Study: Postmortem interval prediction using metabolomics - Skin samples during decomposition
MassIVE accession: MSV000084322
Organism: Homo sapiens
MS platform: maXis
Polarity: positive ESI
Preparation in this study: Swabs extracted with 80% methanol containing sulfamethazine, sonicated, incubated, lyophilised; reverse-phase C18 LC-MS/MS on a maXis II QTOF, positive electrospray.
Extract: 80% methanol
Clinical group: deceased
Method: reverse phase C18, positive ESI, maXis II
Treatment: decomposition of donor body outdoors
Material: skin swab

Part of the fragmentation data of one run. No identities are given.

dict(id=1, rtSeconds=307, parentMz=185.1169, ms2={102.948: 53, 125.137: 100, 139.113: 72, 141.090: 55})

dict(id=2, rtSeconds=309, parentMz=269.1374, ms2={75.068: 10, 93.071: 8, 105.032: 8, 114.987: 3, 128.110: 9, 131.090: 9, 135.076: 7, 179.126: 11, 209.180: 8, 223.175: 13, 229.202: 4, 233.189: 4, 235.175: 7, 239.054: 9, 250.197: 5, 251.141: 7, 251.174: 6, 267.155: 14, 269.136: 100})

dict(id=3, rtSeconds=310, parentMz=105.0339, ms2={105.035: 100, 105.060: 11})

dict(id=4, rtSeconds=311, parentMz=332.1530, ms2={95.083: 12, 121.083: 14, 137.058: 12, 146.107: 10, 149.061: 100, 162.138: 9, 175.091: 9, 177.011: 9, 185.108: 13, 197.196: 11, 198.161: 12, 203.130: 10, 203.140: 12, 204.115: 20, 217.095: 9, 221.215: 11, 261.164: 12, 266.216: 10, 277.186: 12, 280.215: 14, 294.219: 11, 295.219: 12, 295.257: 9, 297.215: 10, 311.056: 11, 315.099: 10, 315.128: 15, 316.181: 9})

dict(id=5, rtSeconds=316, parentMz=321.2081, ms2={91.052: 3, 109.091: 3, 143.083: 3, 145.045: 2, 146.073: 3, 149.114: 3, 163.108: 3, 165.126: 3, 195.093: 2, 197.120: 3, 207.139: 3, 212.135: 3, 215.112: 4, 221.184: 3, 234.167: 3, 235.090: 3, 243.176: 3, 259.161: 3, 265.848: 4, 277.183: 4, 286.146: 3, 304.114: 2, 304.191: 2, 305.146: 3, 305.181: 4, 315.135: 3, 319.291: 3, 321.206: 100})

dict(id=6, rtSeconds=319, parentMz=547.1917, ms2={111.120: 3, 175.119: 3, 220.132: 2, 227.122: 3, 233.081: 27, 234.082: 4, 245.141: 3, 255.185: 2, 262.111: 3, 267.146: 3, 279.094: 3, 303.163: 3, 305.169: 3, 307.185: 3, 335.221: 23, 336.226: 9, 337.006: 4, 337.105: 100, 337.231: 6, 338.110: 18, 339.102: 4, 389.264: 3, 413.230: 2, 447.283: 2, 456.183: 2, 544.325: 3, 545.153: 3, 545.331: 14})

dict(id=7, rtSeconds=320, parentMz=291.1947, ms2={97.065: 50, 99.072: 56, 111.116: 45, 133.060: 40, 141.083: 47, 151.096: 34, 153.097: 54, 161.099: 49, 166.098: 42, 166.134: 32, 171.100: 47, 173.138: 20, 176.110: 45, 177.124: 45, 181.102: 35, 182.105: 35, 187.116: 36, 191.133: 53, 203.147: 26, 206.105: 26, 221.062: 37, 239.185: 31, 245.178: 43, 254.218: 23, 271.145: 29, 273.183: 46, 275.150: 26, 275.198: 100})

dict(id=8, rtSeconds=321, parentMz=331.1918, ms2={109.102: 21, 127.115: 16, 133.093: 20, 135.121: 17, 148.917: 22, 149.059: 100, 150.064: 15, 156.113: 19, 157.091: 14, 171.098: 18, 173.118: 85, 176.098: 15, 194.044: 14, 201.097: 20, 213.105: 15, 217.099: 16, 233.086: 32, 247.081: 19, 261.030: 20, 262.121: 15, 271.165: 17, 277.218: 51, 279.238: 21, 294.196: 14, 295.220: 21, 313.225: 14, 316.126: 19, 329.215: 20})

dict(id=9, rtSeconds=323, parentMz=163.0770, ms2={105.034: 43, 107.056: 13, 107.072: 8, 145.056: 3, 163.077: 100})

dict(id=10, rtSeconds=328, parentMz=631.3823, ms2={149.005: 2, 149.060: 100, 150.062: 11, 151.069: 3, 157.085: 2, 159.123: 2, 165.127: 2, 180.148: 2, 203.053: 2, 211.163: 2, 227.123: 2, 245.223: 3, 263.241: 5, 279.238: 4, 281.248: 24, 282.249: 6, 297.241: 5, 299.203: 2, 299.261: 33, 300.269: 6, 315.117: 14, 316.113: 5, 317.139: 2, 317.187: 3, 317.258: 7, 319.177: 4, 337.095: 8, 338.105: 2})

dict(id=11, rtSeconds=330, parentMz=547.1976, ms2={125.062: 1, 149.051: 1, 177.112: 1, 217.137: 1, 233.076: 13, 234.086: 4, 261.114: 1, 277.139: 1, 336.225: 1, 337.105: 100, 338.110: 17, 339.046: 1, 339.114: 2, 450.912: 1, 545.172: 3, 545.213: 1, 545.338: 5})

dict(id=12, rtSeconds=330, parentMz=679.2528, ms2={263.233: 1, 337.032: 2, 337.105: 64, 338.046: 1, 338.112: 13, 339.117: 3, 363.124: 2, 363.179: 1, 363.215: 2, 365.136: 100, 365.237: 2, 365.262: 2, 366.140: 25, 367.139: 4, 367.220: 3, 367.253: 3, 433.269: 1, 677.398: 2, 677.432: 2})
